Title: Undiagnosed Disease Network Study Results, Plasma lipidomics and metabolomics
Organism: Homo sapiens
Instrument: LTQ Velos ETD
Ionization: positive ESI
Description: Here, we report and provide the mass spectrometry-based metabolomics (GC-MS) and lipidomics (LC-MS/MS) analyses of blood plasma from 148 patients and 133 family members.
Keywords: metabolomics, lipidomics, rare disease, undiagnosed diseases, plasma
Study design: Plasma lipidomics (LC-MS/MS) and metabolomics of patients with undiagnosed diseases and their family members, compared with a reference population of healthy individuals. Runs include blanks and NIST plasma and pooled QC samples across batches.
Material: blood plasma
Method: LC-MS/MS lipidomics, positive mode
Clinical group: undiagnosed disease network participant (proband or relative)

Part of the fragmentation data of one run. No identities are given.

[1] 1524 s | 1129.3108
(147.0652, 33%) (149.0444, 63%) (207.0322, 30%) (221.0838, 100%) (222.0848, 18%) (225.0420, 57%) (239.0950, 17%) (266.9991, 33%) (281.0504, 94%) (282.0499, 31%) (285.0088, 28%) (299.0612, 35%) (300.0605, 13%) (341.0170, 77%) (342.0169, 28%) (355.0683, 73%) (356.0700, 32%) (359.0282, 36%) (360.0262, 13%) (400.9832, 22%) (415.0353, 22%) (416.0354, 14%)

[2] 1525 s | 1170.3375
(340.1082, 5%) (753.3738, 12%) (809.6234, 19%) (823.6743, 13%) (826.8963, 13%) (871.6249, 13%) (919.5344, 47%) (965.6299, 9%) (1056.5680, 14%) (1087.2531, 7%) (1107.7944, 9%) (1110.9652, 30%) (1112.0797, 25%) (1114.4696, 14%) (1115.4597, 36%) (1132.1810, 18%) (1134.4612, 43%) (1136.6672, 17%) (1141.8065, 13%) (1153.8190, 41%) (1155.2177, 100%) (1158.5448, 6%)

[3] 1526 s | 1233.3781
(207.0302, 4%) (207.0686, 7%) (221.0845, 3%) (223.0631, 6%) (237.0789, 100%) (238.0796, 17%) (239.0754, 10%) (281.0510, 4%) (298.3262, 2%) (310.8955, 2%) (311.0951, 4%) (341.0143, 3%) (399.8977, 2%) (495.2803, 3%) (503.2841, 3%) (559.2157, 2%) (585.6944, 2%) (948.9321, 2%)

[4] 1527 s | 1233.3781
(267.1154, 20%) (280.9330, 26%) (281.9438, 18%) (311.0384, 100%) (312.0595, 29%) (341.0632, 21%) (355.0366, 37%) (371.1644, 15%) (371.9800, 21%) (384.9935, 45%) (429.0267, 23%) (444.9572, 18%) (459.0437, 30%) (503.1209, 15%) (533.1484, 23%) (607.1262, 42%) (608.1066, 33%) (755.0865, 17%) (756.0147, 20%) (978.1588, 23%) (1051.4810, 27%) (1126.3292, 29%)

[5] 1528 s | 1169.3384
(751.7684, 18%) (823.7376, 21%) (914.8320, 14%) (931.3843, 12%) (944.7269, 22%) (987.8813, 14%) (1034.6553, 26%) (1053.6833, 15%) (1054.5533, 12%) (1080.6410, 16%) (1109.5232, 16%) (1110.6152, 21%) (1111.4097, 17%) (1113.1416, 15%) (1113.9238, 18%) (1114.5676, 42%) (1116.8872, 22%) (1124.5602, 40%) (1133.4811, 13%) (1135.8011, 34%) (1151.6284, 56%) (1152.7777, 100%)

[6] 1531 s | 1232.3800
(266.9681, 25%) (280.9704, 25%) (311.0959, 100%) (341.0215, 57%) (355.0350, 69%) (371.0731, 30%) (385.1261, 28%) (429.0740, 73%) (445.1273, 30%) (458.9142, 35%) (503.1648, 27%) (607.1520, 38%) (681.0995, 26%) (755.1884, 24%) (829.1742, 66%) (903.2968, 28%) (977.1693, 42%) (1051.2507, 37%) (1125.1295, 39%) (1171.8339, 43%) (1199.6002, 37%) (1213.6002, 34%)

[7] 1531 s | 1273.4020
(504.5181, 15%) (922.7377, 14%) (928.1783, 22%) (939.6813, 14%) (1042.7466, 17%) (1052.3358, 19%) (1088.5551, 9%) (1133.9351, 10%) (1141.4987, 15%) (1192.7081, 25%) (1214.4077, 24%) (1215.7520, 26%) (1222.8412, 16%) (1223.9880, 14%) (1225.9496, 11%) (1235.7727, 27%) (1236.7766, 13%) (1237.9072, 29%) (1239.9053, 14%) (1243.8668, 22%) (1255.9323, 100%) (1256.8671, 27%)

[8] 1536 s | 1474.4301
(459.2389, 2%) (977.4418, 2%) (981.2211, 3%) (1053.4667, 5%) (1129.2727, 3%) (1203.2338, 24%) (1423.1288, 3%) (1424.5328, 28%) (1425.4684, 100%)

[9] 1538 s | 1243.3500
(515.3105, 6%) (960.4016, 5%) (1124.7804, 9%) (1158.1229, 7%) (1183.5962, 8%) (1185.9156, 14%) (1189.5625, 7%) (1196.9465, 5%) (1205.9336, 11%) (1208.5365, 9%) (1210.5398, 4%) (1211.5731, 3%) (1212.7980, 13%) (1223.2897, 10%) (1224.8857, 92%) (1225.9137, 100%)

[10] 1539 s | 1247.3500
(581.5432, 43%) (863.8574, 22%) (938.7499, 31%) (1077.5486, 37%) (1159.4813, 33%) (1162.9663, 29%) (1200.8872, 62%) (1204.1107, 100%) (1206.2543, 31%) (1209.8097, 76%) (1210.6808, 57%) (1215.7777, 54%)

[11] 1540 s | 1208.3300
(268.9353, 19%) (281.0061, 52%) (281.9988, 32%) (282.9332, 55%) (340.9271, 20%) (341.9401, 30%) (342.8629, 42%) (343.8834, 20%) (354.9654, 42%) (355.9733, 34%) (357.0497, 62%) (357.9385, 43%) (358.9850, 19%) (428.8945, 53%) (429.9824, 44%) (430.9965, 100%) (431.9775, 54%) (432.9758, 55%) (504.1443, 21%) (504.9988, 39%) (505.9950, 34%) (506.9935, 29%)

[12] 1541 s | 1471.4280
(979.1116, 5%) (1127.3473, 2%) (1201.2957, 6%) (1276.7488, 2%) (1351.1185, 4%) (1387.1136, 3%) (1413.2344, 4%) (1414.3763, 3%) (1423.0885, 100%) (1423.8480, 11%) (1453.2147, 6%) (1455.0139, 5%)

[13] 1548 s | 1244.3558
(644.2673, 9%) (755.4191, 9%) (857.4529, 7%) (885.6836, 5%) (896.9362, 8%) (959.3145, 4%) (1064.7703, 9%) (1073.8345, 5%) (1097.4805, 11%) (1121.5471, 10%) (1140.3861, 10%) (1141.0341, 5%) (1184.9495, 7%) (1186.9675, 5%) (1187.8959, 5%) (1208.0284, 16%) (1208.8568, 28%) (1224.7943, 16%) (1226.9313, 100%) (1227.9257, 83%) (1228.7722, 11%) (1236.4048, 18%)

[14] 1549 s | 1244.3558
(541.2574, 4%) (755.4966, 7%) (828.6030, 3%) (894.5425, 3%) (969.6123, 12%) (1056.3141, 3%) (1112.0242, 13%) (1112.7125, 3%) (1128.5012, 3%) (1153.9213, 4%) (1159.6216, 5%) (1184.2531, 15%) (1184.9473, 2%) (1185.7933, 5%) (1187.7219, 3%) (1190.5144, 12%) (1207.9269, 6%) (1208.8032, 3%) (1209.7551, 4%) (1212.8857, 3%) (1225.9469, 100%) (1226.9379, 62%)

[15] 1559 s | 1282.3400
(118.0069, 37%) (149.0451, 96%) (153.1236, 47%) (221.0837, 100%) (234.2819, 39%) (281.0521, 69%) (287.9828, 39%) (343.0141, 57%) (597.9175, 45%) (727.5562, 40%) (859.6247, 54%) (1137.4458, 58%) (1222.6923, 51%) (1271.9769, 44%)

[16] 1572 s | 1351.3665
(147.0652, 32%) (149.0444, 55%) (207.0314, 39%) (221.0838, 99%) (222.0849, 12%) (225.0420, 49%) (239.0952, 20%) (266.9980, 37%) (281.0506, 100%) (282.0504, 22%) (285.0091, 23%) (299.0613, 45%) (300.0623, 10%) (341.0167, 73%) (342.0175, 24%) (344.9796, 10%) (355.0687, 60%) (356.0695, 23%) (359.0285, 30%) (360.0257, 10%) (400.9823, 23%) (415.0386, 22%)

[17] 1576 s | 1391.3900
(627.4373, 45%) (843.7761, 19%) (900.8507, 30%) (1295.9326, 34%) (1329.8870, 47%) (1334.5210, 100%) (1336.9730, 76%) (1361.8087, 78%) (1371.9731, 40%) (1373.8042, 63%)

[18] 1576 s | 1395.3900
(506.2657, 24%) (608.3280, 100%) (1073.5822, 24%) (1141.8014, 15%) (1143.8005, 48%) (1249.8740, 27%) (1277.5325, 24%) (1304.5206, 28%) (1334.0544, 34%) (1342.9700, 13%) (1358.0143, 59%)

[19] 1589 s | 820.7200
(519.4373, 9%) (520.4581, 27%) (521.4647, 50%) (522.4454, 79%) (523.4338, 78%) (545.4781, 8%) (546.4747, 25%) (547.4674, 42%) (548.4792, 37%) (549.4572, 43%) (550.4614, 3%) (573.4917, 9%) (574.5074, 36%) (575.4734, 47%) (576.5121, 17%) (577.5037, 23%) (601.5472, 5%) (602.5223, 22%) (603.5051, 34%) (605.6118, 2%) (785.7605, 15%) (803.6568, 100%)

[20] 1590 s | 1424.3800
(295.0337, 2%) (325.0123, 15%) (327.0215, 9%) (340.9909, 41%) (344.9886, 2%) (355.0471, 77%) (358.9540, 3%) (369.1984, 4%) (415.0435, 9%) (428.0964, 4%) (429.0491, 100%) (503.0334, 43%) (577.1459, 4%) (1407.0261, 3%)

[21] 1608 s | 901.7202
(571.4656, 10%) (575.5103, 3%) (595.4200, 11%) (597.4982, 36%) (598.5969, 5%) (599.4909, 8%) (601.5203, 7%) (603.5784, 3%) (619.4672, 93%) (620.4824, 12%) (621.4639, 100%) (622.4915, 15%) (623.4882, 86%) (624.4474, 13%) (625.5128, 11%) (645.4709, 33%) (646.5121, 6%) (647.4828, 26%) (648.5054, 3%) (673.5125, 7%) (883.7245, 7%) (884.7517, 5%)

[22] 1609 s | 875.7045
(569.4313, 1%) (571.4500, 7%) (573.4868, 1%) (575.5284, 2%) (577.5507, 1%) (593.4227, 7%) (594.4434, 1%) (595.4454, 13%) (596.4668, 1%) (597.4499, 21%) (598.4657, 2%) (599.4764, 6%) (600.4768, 1%) (619.4458, 28%) (620.4482, 2%) (621.4692, 6%) (622.6334, 1%) (623.4949, 2%) (647.4996, 3%) (857.6962, 1%) (858.7714, 1%) (875.7000, 100%)

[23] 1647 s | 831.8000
(523.3868, 13%) (524.4013, 39%) (525.3862, 33%) (549.4417, 11%) (569.8092, 2%) (570.5352, 24%) (571.4917, 83%) (572.4725, 100%) (575.3813, 20%) (577.4153, 7%) (603.4532, 8%) (813.6632, 5%) (814.6782, 10%)

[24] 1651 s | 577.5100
(121.0269, 6%) (123.0593, 6%) (135.0495, 12%) (137.0831, 8%) (149.0947, 8%) (151.0974, 6%) (163.0926, 5%) (165.0855, 5%) (221.2039, 5%) (239.2375, 31%) (245.2958, 4%) (247.2237, 15%) (263.2473, 9%) (265.2550, 62%) (313.2868, 17%) (314.2862, 5%) (319.2594, 11%) (320.2840, 15%) (321.2589, 12%) (502.5193, 5%) (503.4817, 7%) (577.5014, 100%)

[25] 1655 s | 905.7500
(597.5049, 1%) (599.5310, 6%) (601.5372, 3%) (602.5641, 1%) (603.5511, 3%) (604.5473, 2%) (605.5546, 2%) (606.5568, 1%) (621.5255, 10%) (622.8339, 2%) (623.5374, 37%) (624.5424, 3%) (625.5317, 29%) (626.5319, 2%) (627.5496, 2%) (649.5156, 7%) (887.7948, 2%) (888.7659, 1%) (905.7461, 100%)

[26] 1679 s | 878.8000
(575.6007, 2%) (576.5893, 7%) (577.5673, 37%) (578.5622, 99%) (579.5308, 100%) (580.5449, 7%) (581.5376, 6%) (603.5729, 16%) (604.5634, 56%) (605.5414, 69%) (607.5625, 2%) (861.7824, 23%)

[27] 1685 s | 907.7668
(597.5958, 1%) (599.4764, 3%) (601.5669, 4%) (603.5260, 4%) (604.6314, 1%) (605.5261, 2%) (606.5196, 1%) (623.5061, 22%) (624.5272, 4%) (625.5104, 42%) (626.5098, 7%) (627.5990, 14%) (628.5422, 2%) (651.5029, 5%) (907.7761, 100%)

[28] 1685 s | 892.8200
(577.5463, 6%) (578.5439, 13%) (579.5441, 11%) (589.5114, 2%) (590.4888, 6%) (591.5567, 36%) (592.5621, 100%) (593.5348, 95%) (594.5464, 2%) (595.5190, 2%) (603.5341, 15%) (604.5446, 48%) (605.5331, 48%) (606.5240, 5%) (607.6026, 4%) (617.5604, 4%) (618.5737, 13%) (619.5606, 15%) (874.9467, 4%) (875.7969, 25%)

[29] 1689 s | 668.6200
(179.1854, 3%) (259.1471, 3%) (369.3485, 44%) (370.2959, 100%) (371.3783, 73%) (651.5892, 8%)

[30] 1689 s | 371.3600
(135.0081, 40%) (147.0475, 45%) (148.1096, 33%) (149.0277, 40%) (161.0530, 41%) (162.0638, 45%) (176.1480, 34%) (190.2145, 36%) (204.1231, 38%) (216.1436, 54%) (230.1655, 35%) (234.2416, 37%) (243.1443, 39%) (244.1614, 100%) (245.1569, 41%) (248.1783, 35%) (258.1915, 60%) (259.2036, 40%) (260.1956, 58%) (261.1677, 32%) (274.2417, 44%) (288.2451, 47%)
